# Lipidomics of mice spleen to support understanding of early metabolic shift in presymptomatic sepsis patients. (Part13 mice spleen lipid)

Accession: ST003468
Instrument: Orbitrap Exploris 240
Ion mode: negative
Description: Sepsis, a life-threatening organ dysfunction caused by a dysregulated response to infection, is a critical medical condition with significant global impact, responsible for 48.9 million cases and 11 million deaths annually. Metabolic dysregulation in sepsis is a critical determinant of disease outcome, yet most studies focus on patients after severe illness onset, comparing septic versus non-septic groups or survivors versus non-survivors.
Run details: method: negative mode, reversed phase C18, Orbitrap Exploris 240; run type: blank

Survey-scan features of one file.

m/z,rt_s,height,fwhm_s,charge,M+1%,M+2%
758.004,311,1.5e5,7,1,50,-
806.085,311,1.4e5,4,1,56,59
718.046,311,1.1e6,6,1,38,-
693.997,311,1.0e6,7,1,57,-
671.099,311,8.9e5,5,1,69,52
738.135,311,7.9e5,5,1,69,48
916.006,311,5.2e5,5,1,56,44
662.083,311,4.7e5,5,1,51,34
712.058,311,4.6e5,6,1,53,-
774.066,311,3.9e5,5,1,65,33
215.868,311,3.8e5,20,-,-,-
720.078,311,3.7e5,6,1,47,57
702.030,311,3.6e5,7,1,57,-
461.116,311,3.4e5,6,1,49,29
579.161,311,2.9e5,5,1,47,29
727.033,311,2.8e5,7,-,-,-
221.025,311,2.4e5,70,-,-,-
686.060,311,2.3e5,6,1,64,67
818.066,311,1.8e5,12,-,-,-
741.080,311,1.6e5,5,1,63,54
231.917,311,1.5e5,68,-,-,-
934.085,311,1.4e5,5,1,61,69
507.121,311,1.3e5,6,-,-,-
263.889,311,1.3e5,18,-,-,-
719.081,311,1.3e5,7,-,-,-
928.051,311,1.2e5,6,-,-,-
697.092,311,1.2e5,4,-,-,-
821.064,311,1.1e5,5,1,48,-
914.009,312,4.4e5,5,1,69,-
859.130,312,1.9e5,5,1,67,-
201.802,312,1.2e5,72,-,-,-
533.155,312,1.1e5,5,-,-,-
219.845,313,6.6e5,27,-,-,-
905.113,313,3.8e5,5,1,71,66
905.978,313,2.7e5,5,1,67,74
729.031,313,1.6e5,7,1,65,-
997.096,313,1.4e5,5,-,-,-
209.834,313,2.0e5,18,-,-,-
998.094,313,1.6e5,6,-,-,-
996.095,314,1.2e5,7,-,-,-
